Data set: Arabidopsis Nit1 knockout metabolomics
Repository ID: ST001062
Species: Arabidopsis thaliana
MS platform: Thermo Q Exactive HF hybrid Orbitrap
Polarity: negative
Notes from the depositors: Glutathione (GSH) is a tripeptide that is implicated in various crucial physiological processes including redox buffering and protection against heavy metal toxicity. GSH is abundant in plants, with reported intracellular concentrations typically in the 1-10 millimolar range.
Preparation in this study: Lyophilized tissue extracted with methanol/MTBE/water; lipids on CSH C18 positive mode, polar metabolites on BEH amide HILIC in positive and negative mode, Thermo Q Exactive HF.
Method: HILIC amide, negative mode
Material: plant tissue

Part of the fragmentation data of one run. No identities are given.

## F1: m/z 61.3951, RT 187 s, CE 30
61.3933,68
61.3974,48
61.5798,27
61.5905,23
61.8543,100

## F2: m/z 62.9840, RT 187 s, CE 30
62.9841,100
62.9910,31

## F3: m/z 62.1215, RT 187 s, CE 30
61.9870,100

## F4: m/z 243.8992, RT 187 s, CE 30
61.9871,100
103.9190,4
149.9122,2
151.9148,4
197.9062,46
215.9201,5
243.8995,48

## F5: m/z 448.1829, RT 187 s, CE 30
61.9870,100

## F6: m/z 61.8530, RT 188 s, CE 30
61.9870,100

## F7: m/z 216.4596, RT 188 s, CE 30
61.9869,10
76.1081,7
85.0283,8
124.8900,69
170.8832,32
188.8940,100

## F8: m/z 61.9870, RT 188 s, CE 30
61.9870,100

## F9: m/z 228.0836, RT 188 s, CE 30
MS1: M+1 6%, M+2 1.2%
61.9870,100

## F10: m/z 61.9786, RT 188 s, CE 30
61.9870,100

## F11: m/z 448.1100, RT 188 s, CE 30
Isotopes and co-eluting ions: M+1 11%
61.9871,100

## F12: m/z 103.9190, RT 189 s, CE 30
87.9243,1
103.9191,100

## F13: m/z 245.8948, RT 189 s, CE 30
61.9870,100
199.9013,42
245.8949,42

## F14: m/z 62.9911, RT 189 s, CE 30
62.9842,100
62.9910,31

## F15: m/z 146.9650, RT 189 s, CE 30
61.9871,100

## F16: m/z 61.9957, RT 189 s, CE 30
61.9870,100

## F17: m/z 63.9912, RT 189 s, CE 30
63.9913,100

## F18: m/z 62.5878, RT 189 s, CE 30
61.9869,100
62.9839,2
62.9910,1

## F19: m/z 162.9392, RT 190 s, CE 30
61.9871,100
116.9198,24

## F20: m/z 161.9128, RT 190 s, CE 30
61.9871,3
115.9196,100
161.9129,28

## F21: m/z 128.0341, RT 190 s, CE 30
69.9871,2
128.0343,100

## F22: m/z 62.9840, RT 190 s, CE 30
62.9842,100
62.9910,32

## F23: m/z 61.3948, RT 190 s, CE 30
61.3941,82
61.5802,26
61.8528,100

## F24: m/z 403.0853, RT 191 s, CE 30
61.9870,100

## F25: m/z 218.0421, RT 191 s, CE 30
98.5198,76
105.9191,91
116.9282,100
175.6810,77
177.2085,77
194.7089,82

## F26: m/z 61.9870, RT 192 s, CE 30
61.9870,100

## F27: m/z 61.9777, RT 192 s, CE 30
61.9870,100

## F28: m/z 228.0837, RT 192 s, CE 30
61.9871,100

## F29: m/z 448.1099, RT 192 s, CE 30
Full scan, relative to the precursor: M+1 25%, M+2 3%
61.9870,100

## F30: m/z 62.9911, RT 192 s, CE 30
62.9841,100
62.9909,30

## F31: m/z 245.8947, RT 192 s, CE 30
61.9870,100
199.9013,38
245.8948,35

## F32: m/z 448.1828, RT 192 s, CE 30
61.9870,100

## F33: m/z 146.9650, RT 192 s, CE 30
61.9870,100

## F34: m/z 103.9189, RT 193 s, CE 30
103.8972,1
103.9191,100

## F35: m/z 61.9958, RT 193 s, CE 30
61.9870,100

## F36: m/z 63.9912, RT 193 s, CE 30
63.9913,100

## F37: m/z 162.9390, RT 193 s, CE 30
61.9870,100
116.9197,18

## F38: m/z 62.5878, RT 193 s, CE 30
61.9869,100
62.9839,2
62.9910,1

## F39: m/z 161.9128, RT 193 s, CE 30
61.9870,3
115.9196,100
161.9129,26

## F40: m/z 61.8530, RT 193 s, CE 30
61.9870,100

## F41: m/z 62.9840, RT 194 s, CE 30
62.9841,100
62.9909,29

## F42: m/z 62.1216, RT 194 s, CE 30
61.9870,100

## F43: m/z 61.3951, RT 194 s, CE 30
61.3926,24
61.3965,52
61.5802,18
61.8523,100

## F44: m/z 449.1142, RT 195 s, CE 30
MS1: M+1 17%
61.9870,100

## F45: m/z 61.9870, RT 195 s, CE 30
61.9870,100

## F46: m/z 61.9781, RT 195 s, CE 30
61.9870,100

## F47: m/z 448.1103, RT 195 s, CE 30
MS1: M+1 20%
61.9870,100

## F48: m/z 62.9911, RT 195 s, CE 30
62.9841,100
62.9910,32

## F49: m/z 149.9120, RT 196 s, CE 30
103.9191,100

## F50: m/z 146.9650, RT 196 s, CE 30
61.9870,100

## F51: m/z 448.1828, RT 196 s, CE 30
61.9871,100

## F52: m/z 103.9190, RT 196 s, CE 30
103.9191,100
103.9412,1

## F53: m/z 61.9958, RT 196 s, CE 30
61.9870,100

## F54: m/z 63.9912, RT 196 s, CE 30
63.9913,100

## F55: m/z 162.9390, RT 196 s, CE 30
61.9871,100
116.9198,15

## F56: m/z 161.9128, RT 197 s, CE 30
61.9871,3
115.9196,100
161.9128,29

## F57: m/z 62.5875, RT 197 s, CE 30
61.9870,100
62.9839,3
62.9910,1

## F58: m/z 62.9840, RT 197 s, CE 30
62.9841,100
62.9910,31

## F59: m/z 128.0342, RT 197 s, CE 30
75.0297,1
80.5971,1
82.0284,1
84.2975,1
128.0343,100

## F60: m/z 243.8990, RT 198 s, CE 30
61.9871,100
103.9190,6
105.9240,2
149.9123,3
151.9146,4
197.9061,44
215.9203,4
243.8995,37

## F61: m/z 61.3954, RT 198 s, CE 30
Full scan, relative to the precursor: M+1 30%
61.3952,92
61.4205,21
61.8528,100

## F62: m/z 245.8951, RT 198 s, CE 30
61.9871,100
199.9014,44
245.8949,56

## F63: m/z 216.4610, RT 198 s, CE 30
61.9871,13
85.0283,12
103.9197,8
120.9596,8
124.8900,72
170.8835,16
188.8944,100
